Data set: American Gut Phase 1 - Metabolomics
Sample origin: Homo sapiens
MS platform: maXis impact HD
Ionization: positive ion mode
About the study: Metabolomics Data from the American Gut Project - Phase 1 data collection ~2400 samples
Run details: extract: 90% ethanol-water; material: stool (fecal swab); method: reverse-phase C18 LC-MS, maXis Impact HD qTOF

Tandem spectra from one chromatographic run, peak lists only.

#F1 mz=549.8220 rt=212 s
strong (>30%): 89.058 133.085 177.110 210.115
medium (5-30%): 144.072 166.089 188.105 199.124 221.140 232.125

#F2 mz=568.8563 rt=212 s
strong (>30%): 89.058 133.084 177.112 567.302
medium (5-30%): 87.042 166.086 199.126 210.117 221.133 265.162

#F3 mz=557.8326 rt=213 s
strong (>30%): 89.058 133.084 177.111
medium (5-30%): 102.067 103.038 124.082 155.099 199.124 221.138 549.318

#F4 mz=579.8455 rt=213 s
strong (>30%): 89.058 133.085 177.111 571.332 571.829 579.842
medium (5-30%): 144.075 232.127 568.856 569.354

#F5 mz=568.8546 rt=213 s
strong (>30%): 89.058 133.084 177.110 567.300
medium (5-30%): 131.068 166.088 188.103 199.122 210.114 221.136

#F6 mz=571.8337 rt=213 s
strong (>30%): 89.058 133.085 177.111
medium (5-30%): 87.042 134.088 144.077 166.088 210.117 232.131 254.142

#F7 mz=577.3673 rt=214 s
strong (>30%): 89.058 133.084 177.110 221.137 232.128 569.358 571.333 571.836
medium (5-30%): 166.086 276.153

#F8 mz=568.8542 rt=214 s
strong (>30%): 89.057 133.085 177.110 188.100
medium (5-30%): 87.043 103.037 166.090 221.142 309.191 567.303

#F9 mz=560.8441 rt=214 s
strong (>30%): 89.057 133.085 177.110 221.139
medium (5-30%): 80.053 87.042 102.065 155.098 199.127 243.153

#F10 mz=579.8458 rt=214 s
strong (>30%): 89.058 133.084 177.111 221.140 579.845
medium (5-30%): 87.042 243.150 569.355 571.335 571.838

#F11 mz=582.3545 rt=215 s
strong (>30%): 89.058 133.084 177.111 221.137
medium (5-30%): 102.067 155.098 199.124 243.152 579.838 580.354

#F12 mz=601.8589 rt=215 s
strong (>30%): 89.058 133.085 177.111 593.350 593.849 601.857
medium (5-30%): 144.076 210.117 221.140 254.144

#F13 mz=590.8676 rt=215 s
strong (>30%): 89.058 133.085 177.110 589.316
medium (5-30%): 144.075 166.089 188.105 210.118 221.135 232.128

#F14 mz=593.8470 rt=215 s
strong (>30%): 89.058 133.084 177.112
medium (5-30%): 87.042 134.089 144.076 166.090 188.100 221.138 232.129

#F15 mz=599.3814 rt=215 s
strong (>30%): 89.058 133.084 177.110 232.130 590.864 593.344 599.378
medium (5-30%): 144.073 221.138 597.299

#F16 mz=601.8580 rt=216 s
strong (>30%): 89.058 133.085 177.111 593.345 601.861
medium (5-30%): 144.075 188.103 591.381 593.850 599.884

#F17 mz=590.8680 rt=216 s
strong (>30%): 89.058 133.085 177.109 589.317
medium (5-30%): 87.043 166.089 199.125 210.114 265.162 582.358

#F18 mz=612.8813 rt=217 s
strong (>30%): 89.058 133.084 177.110 344.170 468.249 611.331
medium (5-30%): 221.139 469.255 593.335 594.335

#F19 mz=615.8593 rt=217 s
strong (>30%): 89.058 133.085 177.111
medium (5-30%): 144.076 166.090 188.104 210.111 221.134 243.149 612.341

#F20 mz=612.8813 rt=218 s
strong (>30%): 89.058 133.085 177.111 344.173 468.250 469.255 593.334 611.340
medium (5-30%): 221.137 594.333

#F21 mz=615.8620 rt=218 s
strong (>30%): 89.058 133.084 177.110 221.136
medium (5-30%): 188.102 243.153 276.156 468.254 594.339 612.347

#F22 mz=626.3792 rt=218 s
strong (>30%): 89.058 133.084 177.111 623.031
medium (5-30%): 199.124 221.135 243.151 623.875 624.032 624.378

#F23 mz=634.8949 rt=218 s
strong (>30%): 89.058 133.084 177.109
medium (5-30%): 131.069 166.088 221.138 232.130 254.143 633.340 634.895

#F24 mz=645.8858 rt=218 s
strong (>30%): 89.058 133.085 177.110 637.372 645.888
medium (5-30%): 254.140 635.400 637.868 643.405 643.907

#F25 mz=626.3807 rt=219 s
strong (>30%): 89.058 133.085 177.111 623.033 624.035
medium (5-30%): 199.123 221.138 243.153 265.166 541.004

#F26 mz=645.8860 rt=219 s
strong (>30%): 89.058 133.085 635.394 637.368 645.883
medium (5-30%): 134.089 221.143 634.897 643.411 644.013

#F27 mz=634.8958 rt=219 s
strong (>30%): 89.058 133.085 177.112 221.136 633.336
medium (5-30%): 87.042 144.076 210.112 243.145 265.160

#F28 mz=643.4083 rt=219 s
strong (>30%): 89.057 133.084 177.113 254.145 634.892 635.393 637.375 643.409
medium (5-30%): 210.115 638.369

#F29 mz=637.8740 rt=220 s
strong (>30%): 89.058 133.084 177.112 221.136
medium (5-30%): 87.042 102.066 166.089 243.147 265.165 634.887

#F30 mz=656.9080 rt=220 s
strong (>30%): 89.058 133.084 177.110
medium (5-30%): 144.077 166.090 210.122 221.138 265.167 655.361 656.904

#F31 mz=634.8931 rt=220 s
strong (>30%): 89.058 133.084 177.108
medium (5-30%): 117.090 124.078 199.126 221.136 243.147 254.138 265.164

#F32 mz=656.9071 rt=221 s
strong (>30%): 89.058 133.084 177.110 655.354
medium (5-30%): 144.075 188.100 221.137 265.167 648.403 656.902

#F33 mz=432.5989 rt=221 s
strong (>30%): 89.058 133.082 177.109
medium (5-30%): 102.067 124.082 146.093 155.098 166.091 199.119 221.134

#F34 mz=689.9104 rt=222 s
strong (>30%): 89.058 133.085 177.113 687.435 689.913
medium (5-30%): 232.129 678.926 681.403 681.908 687.941

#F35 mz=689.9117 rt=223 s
strong (>30%): 89.058 133.082 687.436 687.928 689.917
medium (5-30%): 155.092 175.096 177.107 210.114 613.351

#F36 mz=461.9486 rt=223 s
strong (>30%): 89.058 133.084 155.098 177.110
medium (5-30%): 80.053 102.066 124.080 166.089 199.124 221.139

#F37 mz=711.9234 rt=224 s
strong (>30%): 89.057 133.083 144.075 177.111 700.937 701.435 703.917 709.445 709.945 711.921

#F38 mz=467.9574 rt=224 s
strong (>30%): 89.058 124.080 133.085 166.091 177.111 215.127
medium (5-30%): 144.074 146.094 168.105 221.134

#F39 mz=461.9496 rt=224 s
strong (>30%): 89.057 102.066 124.079 133.084 155.099 177.113 199.123
medium (5-30%): 80.053 146.093 221.140

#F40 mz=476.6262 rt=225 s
strong (>30%): 89.058 124.079 133.084 177.111
medium (5-30%): 80.052 102.067 146.092 155.097 199.123 221.137

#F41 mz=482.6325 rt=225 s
strong (>30%): 89.058 133.083 177.111 221.138
medium (5-30%): 80.054 102.069 124.080 155.096 199.123 349.182

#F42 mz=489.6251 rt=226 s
strong (>30%): 89.058 133.084 144.078 166.090 177.108 232.128
medium (5-30%): 80.054 102.067 221.141 345.144

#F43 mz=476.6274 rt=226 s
strong (>30%): 89.058 102.067 133.084 155.098 177.111
medium (5-30%): 80.052 124.079 131.066 146.093 221.133

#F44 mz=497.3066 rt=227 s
strong (>30%): 89.058 124.080 133.083 215.127 221.140
medium (5-30%): 80.052 168.107 177.111 265.168 303.176

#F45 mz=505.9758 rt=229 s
strong (>30%): 89.058 133.084 155.097 177.113
medium (5-30%): 80.052 102.066 124.080 146.092 221.137 504.273

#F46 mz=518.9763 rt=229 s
strong (>30%): 89.057 133.084 177.111 221.134
medium (5-30%): 102.066 146.094 155.095 168.106 210.118 254.141

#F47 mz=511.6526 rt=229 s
strong (>30%): 89.058 133.085 177.111 188.101 199.122 215.125
medium (5-30%): 87.041 102.065 166.086 221.136

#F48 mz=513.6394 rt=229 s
strong (>30%): 89.058 133.084 144.078 177.107 215.127 221.138
medium (5-30%): 80.053 188.103 243.144 511.616

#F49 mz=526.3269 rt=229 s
strong (>30%): 89.057 124.080 133.085 144.076 155.097 166.089 177.113 188.103 215.128 221.143

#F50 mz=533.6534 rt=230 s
strong (>30%): 89.059 133.085 166.088 177.110 188.102 199.123 221.141
medium (5-30%): 87.043 144.076 232.137

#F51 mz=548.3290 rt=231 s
strong (>30%): 89.058 133.086 177.111
medium (5-30%): 87.042 134.089 144.078 166.088 178.111 188.103 221.135

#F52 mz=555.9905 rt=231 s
strong (>30%): 89.058 133.084 144.075 155.097 177.111 215.128
medium (5-30%): 188.102 199.122 210.112 276.156

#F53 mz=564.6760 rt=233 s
strong (>30%): 89.057 102.066 133.085 155.097 177.111
medium (5-30%): 124.078 199.129 221.136 222.145 265.166

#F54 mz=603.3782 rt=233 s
strong (>30%): 215.127
medium (5-30%): 133.087 171.101 177.110 216.130 259.156 567.338 568.335 585.344 603.386

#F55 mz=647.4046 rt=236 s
strong (>30%): 215.126 647.412
medium (5-30%): 87.043 89.059 133.084 197.115 216.132 259.159 347.208 629.374

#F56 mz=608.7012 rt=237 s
strong (>30%): 87.042 89.058 102.067 124.077 133.083 177.111 180.101 199.125 257.122
medium (5-30%): 168.109

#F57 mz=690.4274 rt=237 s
strong (>30%): 215.126 690.434
medium (5-30%): 89.056 133.086 216.128 259.150 303.174 391.236 658.524 673.394

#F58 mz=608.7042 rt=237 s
strong (>30%): 89.058 124.078 133.084 168.103 175.088 177.109 199.129 221.138 257.126 303.170

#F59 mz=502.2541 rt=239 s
strong (>30%): 345.143
medium (5-30%): 133.085 166.056 177.112 180.098 182.082 281.125 346.112 346.152 502.253

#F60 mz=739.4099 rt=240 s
strong (>30%): 739.413
weak (<5%): 216.132 331.172 417.222 551.322 579.255 617.383 735.464 736.453 737.346

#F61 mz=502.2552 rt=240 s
strong (>30%): 345.142
medium (5-30%): 89.057 124.077 133.090 146.096 155.094 180.104 346.149 458.321 502.252

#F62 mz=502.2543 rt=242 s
strong (>30%): 345.146
medium (5-30%): 89.057 133.084 155.097 177.109 284.125 285.116 346.146 499.220 502.254

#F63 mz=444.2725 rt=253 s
strong (>30%): 444.276
medium (5-30%): 97.064 143.104 209.132 323.241 333.222 351.230 369.245 370.245 426.264

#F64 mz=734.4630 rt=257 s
strong (>30%): 313.213 341.212 359.221 360.225 381.203
medium (5-30%): 295.202 314.217 342.219 382.212
weak (<5%): 296.207

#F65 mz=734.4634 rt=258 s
strong (>30%): 359.221 381.203
medium (5-30%): 295.205 313.218 341.211 360.227 377.249 382.203 484.525
weak (<5%): 267.166

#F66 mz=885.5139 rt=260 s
strong (>30%): 343.165 760.432 885.515
medium (5-30%): 147.116 283.143 510.259 517.320 635.343 761.426 883.508

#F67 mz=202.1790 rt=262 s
strong (>30%): 202.178
medium (5-30%): 174.182 175.182 184.171
weak (<5%): 135.002 137.100 149.094 154.071 170.095 183.123

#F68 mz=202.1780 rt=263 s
strong (>30%): 202.179
medium (5-30%): 155.969 157.136 161.941 165.160 174.183 178.970 184.145 184.166
weak (<5%): 185.172

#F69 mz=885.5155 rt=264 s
strong (>30%): 885.514
medium (5-30%): 155.071 156.080 205.117 343.168 635.344 637.353 760.419 761.431 883.484

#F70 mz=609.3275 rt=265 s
strong (>30%): 331.167 484.244 609.333
medium (5-30%): 80.056 105.068 144.079 213.007 291.141 317.143 336.410

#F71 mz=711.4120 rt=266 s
strong (>30%): 711.418
medium (5-30%): 143.101 171.080 177.946 387.193 424.171 468.236 694.907 709.375 709.519

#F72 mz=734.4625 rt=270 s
strong (>30%): 341.209 359.223 381.206
medium (5-30%): 257.187 295.210 296.215 313.216 342.217 360.219 376.253

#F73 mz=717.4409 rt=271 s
strong (>30%): 313.215 341.211 359.219
medium (5-30%): 253.188 267.171 295.202 314.226 342.211 360.218 360.236

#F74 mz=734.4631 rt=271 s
strong (>30%): 313.214 341.212 359.222
medium (5-30%): 295.200 296.199 314.219 342.215 360.228 376.248 381.203

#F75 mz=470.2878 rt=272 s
strong (>30%): 468.273 470.286
medium (5-30%): 163.131 189.162 275.073 277.216 329.105 389.312 399.130 468.316

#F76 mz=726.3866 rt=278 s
strong (>30%): 601.307 726.385
medium (5-30%): 150.094 343.169 344.171 367.179 416.193 469.258 541.281 724.372

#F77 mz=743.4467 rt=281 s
strong (>30%): 383.220 385.238
medium (5-30%): 344.223 361.234 382.220 384.220 387.240 401.230 629.421 743.450

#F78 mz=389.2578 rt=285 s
strong (>30%): 323.236 369.241 370.243 387.253
medium (5-30%): 97.064 109.063 145.100 324.238 333.218 351.231

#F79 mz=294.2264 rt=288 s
strong (>30%): 171.136
medium (5-30%): 82.071 125.866 135.118 151.096 172.136 189.093 227.168 254.125 277.202

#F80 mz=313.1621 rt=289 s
strong (>30%): 313.162
medium (5-30%): 91.050 137.090 177.131 177.173 184.983 213.142 226.939 246.161 311.212

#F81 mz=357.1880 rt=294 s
strong (>30%): 357.187
medium (5-30%): 199.145 309.255 355.261
weak (<5%): 133.101 165.129 326.977 337.247 341.246 355.175

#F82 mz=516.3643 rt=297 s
strong (>30%): 171.137
medium (5-30%): 89.058 172.140 497.332 514.359
weak (<5%): 133.085 177.109 498.338

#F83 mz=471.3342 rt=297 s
strong (>30%): 171.137
medium (5-30%): 172.140 453.306 454.309 469.200
weak (<5%): 89.058 91.054 133.085 469.239 471.331

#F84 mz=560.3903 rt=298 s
strong (>30%): 171.137 558.386
medium (5-30%): 133.084 172.140 541.359
weak (<5%): 89.058 177.110 542.362 560.395

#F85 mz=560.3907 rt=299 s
strong (>30%): 171.137 558.385
medium (5-30%): 89.058 172.140 541.358
weak (<5%): 133.085 542.362

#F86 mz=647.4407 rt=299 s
strong (>30%): 171.137
medium (5-30%): 89.058 133.085 172.139 629.411 647.439
weak (<5%): 177.110 630.411

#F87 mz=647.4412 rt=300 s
strong (>30%): 171.137
medium (5-30%): 89.058 133.084 172.141 629.411 647.441
weak (<5%): 177.113 507.273 630.413

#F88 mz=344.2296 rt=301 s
strong (>30%): 121.063 135.116 269.188
medium (5-30%): 122.067 135.078 147.078 173.095 297.218 307.206 325.214

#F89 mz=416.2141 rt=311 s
strong (>30%): 119.083
medium (5-30%): 120.088 135.079
weak (<5%): 103.050 416.214

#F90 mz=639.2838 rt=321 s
strong (>30%): 89.057 259.172 324.258 327.185 332.195 519.254 579.280 581.271 619.402 637.282

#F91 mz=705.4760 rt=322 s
strong (>30%): 357.279 358.283
medium (5-30%): 149.131 339.264 359.282 375.285
weak (<5%): 161.128 201.165 369.142 373.271

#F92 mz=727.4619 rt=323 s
strong (>30%): 415.283
medium (5-30%): 364.067 371.160 413.269 416.285 417.283 433.294 724.314 725.331
weak (<5%): 669.297

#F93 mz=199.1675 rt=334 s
strong (>30%): 199.166
medium (5-30%): 155.979 163.153
weak (<5%): 81.068 88.072 97.061 116.105 156.935 158.961

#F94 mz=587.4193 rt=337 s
strong (>30%): 199.168
medium (5-30%): 200.171 569.391 587.417
weak (<5%): 89.058 133.084 570.392

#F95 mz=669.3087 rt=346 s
strong (>30%): 667.335 669.314
medium (5-30%): 89.058 171.115 227.181 228.181 607.313 609.291 610.285 666.452

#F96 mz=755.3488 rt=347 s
strong (>30%): 695.334 753.368 755.344
medium (5-30%): 133.086 169.103 633.319 635.295 693.345 696.326 697.342

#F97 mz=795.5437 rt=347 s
strong (>30%): 795.551
medium (5-30%): 89.057 313.273 454.292 792.572
weak (<5%): 117.091 132.080 455.293 497.285 787.924

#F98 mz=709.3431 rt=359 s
strong (>30%): 709.346
medium (5-30%): 87.041 131.071 385.213 469.259 529.317 589.289 649.310 650.358 706.442

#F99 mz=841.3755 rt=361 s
strong (>30%): 502.291 721.376 779.383 781.373 782.362 839.407
medium (5-30%): 133.081 205.113 399.252 659.336

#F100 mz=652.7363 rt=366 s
strong (>30%): 89.058 133.083 177.110 645.083 646.728 650.746 652.738
medium (5-30%): 149.132 188.101 651.088
